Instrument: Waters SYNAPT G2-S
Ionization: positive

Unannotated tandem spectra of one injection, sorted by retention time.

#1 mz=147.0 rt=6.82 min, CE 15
[(71.0, 100); (105.8, 88); (122.7, 58)]

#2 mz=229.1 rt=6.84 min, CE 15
[(52.3, 34); (68.3, 55); (90.0, 38); (95.9, 100); (99.2, 39); (108.8, 53); (118.9, 35); (139.1, 48); (169.5, 37); (192.8, 44)]

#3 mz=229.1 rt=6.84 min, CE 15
[(67.0, 50); (67.4, 34); (84.2, 23); (85.5, 24); (104.2, 43); (132.0, 27); (145.3, 20); (202.1, 26); (226.0, 100)]

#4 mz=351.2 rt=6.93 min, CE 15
[(112.1, 33); (140.1, 33); (168.1, 60); (173.9, 30); (191.9, 46); (282.4, 58); (290.6, 34); (306.1, 100); (322.3, 28); (351.2, 49)]

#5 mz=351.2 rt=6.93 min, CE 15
[(69.4, 13); (112.1, 14); (144.6, 13); (168.1, 40); (186.1, 20); (264.2, 34); (274.2, 18); (314.2, 14); (351.2, 35); (351.2, 100)]

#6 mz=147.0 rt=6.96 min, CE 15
[(51.7, 100); (52.1, 39); (52.9, 51); (67.7, 68); (74.8, 52); (88.6, 70); (90.3, 43); (120.3, 64); (129.6, 45); (131.1, 91)]

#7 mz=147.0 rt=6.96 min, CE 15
[(55.3, 38); (60.6, 18); (75.8, 100); (80.0, 23); (81.3, 15); (95.2, 23); (147.3, 16)]

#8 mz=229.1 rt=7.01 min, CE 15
[(58.4, 86); (64.3, 94); (81.7, 90); (100.1, 74); (107.3, 92); (111.1, 88); (152.2, 67); (163.8, 100); (165.1, 71); (207.9, 67)]

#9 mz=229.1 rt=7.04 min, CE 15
[(63.6, 50); (66.4, 62); (74.1, 53); (130.9, 42); (195.7, 100); (203.8, 76)]

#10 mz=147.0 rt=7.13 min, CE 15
[(50.6, 51); (59.0, 61); (94.9, 49); (95.7, 42); (109.2, 57); (109.9, 44); (122.4, 51); (125.7, 100); (126.6, 61); (138.3, 51)]

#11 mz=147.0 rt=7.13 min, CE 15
[(106.5, 35); (110.8, 60); (120.9, 100); (139.8, 80)]

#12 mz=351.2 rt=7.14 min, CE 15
[(52.8, 46); (68.6, 45); (168.1, 45); (288.6, 64); (306.1, 68); (306.1, 100); (312.7, 52); (322.6, 53); (330.5, 52); (351.2, 94)]

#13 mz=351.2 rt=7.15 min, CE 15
[(53.2, 20); (112.1, 16); (114.4, 16); (142.1, 18); (168.1, 71); (306.1, 100); (307.1, 27); (308.2, 23); (351.2, 33); (351.5, 22)]

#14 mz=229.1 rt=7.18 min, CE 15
[(57.7, 51); (65.4, 51); (79.1, 46); (84.8, 48); (94.3, 100); (103.9, 46); (124.9, 67); (140.7, 45); (154.7, 43); (190.3, 51)]

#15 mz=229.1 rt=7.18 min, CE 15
[(64.8, 40); (114.1, 38); (151.2, 45); (178.3, 33); (194.0, 35); (203.9, 98); (215.8, 100)]

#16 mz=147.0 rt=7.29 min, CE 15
[(52.2, 64); (58.8, 90); (61.9, 71); (75.5, 48); (80.1, 100); (93.2, 59); (102.1, 46); (122.0, 79); (124.6, 49); (127.4, 54)]

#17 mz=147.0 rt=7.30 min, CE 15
[(55.2, 100); (81.7, 39); (90.3, 23); (121.6, 29)]

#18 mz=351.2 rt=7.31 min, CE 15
[(59.3, 22); (79.0, 27); (80.9, 17); (112.1, 56); (168.1, 28); (168.1, 24); (182.6, 17); (306.1, 100); (309.1, 20); (351.2, 56)]

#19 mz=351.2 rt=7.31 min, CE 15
[(55.1, 25); (86.1, 16); (140.1, 17); (168.1, 65); (241.8, 17); (272.3, 14); (288.1, 14); (306.1, 85); (339.4, 23); (351.2, 100)]

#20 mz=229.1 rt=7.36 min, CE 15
[(79.8, 76); (103.5, 70); (104.0, 56); (115.8, 79); (117.5, 73); (124.7, 100); (178.3, 64); (195.6, 57); (198.9, 64); (201.4, 84)]

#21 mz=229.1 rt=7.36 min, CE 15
[(78.3, 28); (103.9, 42); (151.6, 100); (155.8, 31); (159.5, 39); (183.4, 98); (184.1, 44); (193.0, 35); (227.3, 48)]

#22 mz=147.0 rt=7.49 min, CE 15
[(69.9, 82); (81.8, 100); (83.5, 48); (85.4, 75); (86.8, 54); (99.6, 54); (99.6, 57); (111.4, 74); (118.4, 67); (131.1, 48)]

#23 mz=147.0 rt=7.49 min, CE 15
[(68.8, 100); (80.8, 97); (99.0, 46)]

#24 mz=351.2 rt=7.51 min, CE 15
[(152.0, 36); (168.1, 25); (168.4, 23); (205.7, 28); (220.3, 25); (283.9, 29); (306.1, 100); (307.1, 43); (351.2, 47); (351.2, 35)]

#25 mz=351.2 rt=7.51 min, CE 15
[(168.1, 16); (186.1, 15); (191.8, 15); (267.4, 35); (284.4, 15); (306.1, 36); (306.1, 100); (307.1, 25); (351.2, 67); (351.2, 16)]

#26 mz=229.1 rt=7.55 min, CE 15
[(59.1, 30); (60.3, 100); (66.5, 58); (66.7, 30); (75.5, 50); (84.7, 39); (102.6, 45); (113.4, 38); (125.9, 25); (126.3, 36)]

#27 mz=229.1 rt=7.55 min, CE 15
[(79.5, 56); (94.9, 39); (96.2, 44); (125.8, 37); (135.4, 48); (137.6, 34); (167.4, 100); (180.1, 39)]

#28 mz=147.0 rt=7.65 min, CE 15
[(60.1, 72); (61.1, 82); (66.6, 68); (79.2, 49); (94.1, 68); (125.8, 100); (127.9, 58); (130.9, 72); (137.2, 79); (139.8, 60)]

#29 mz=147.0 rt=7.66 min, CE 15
[(60.9, 100); (119.2, 70); (139.1, 70)]

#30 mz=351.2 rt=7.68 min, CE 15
[(69.0, 20); (89.8, 31); (107.5, 33); (168.1, 100); (230.6, 33); (240.9, 20); (287.3, 39); (306.1, 20); (307.1, 36); (351.2, 46)]
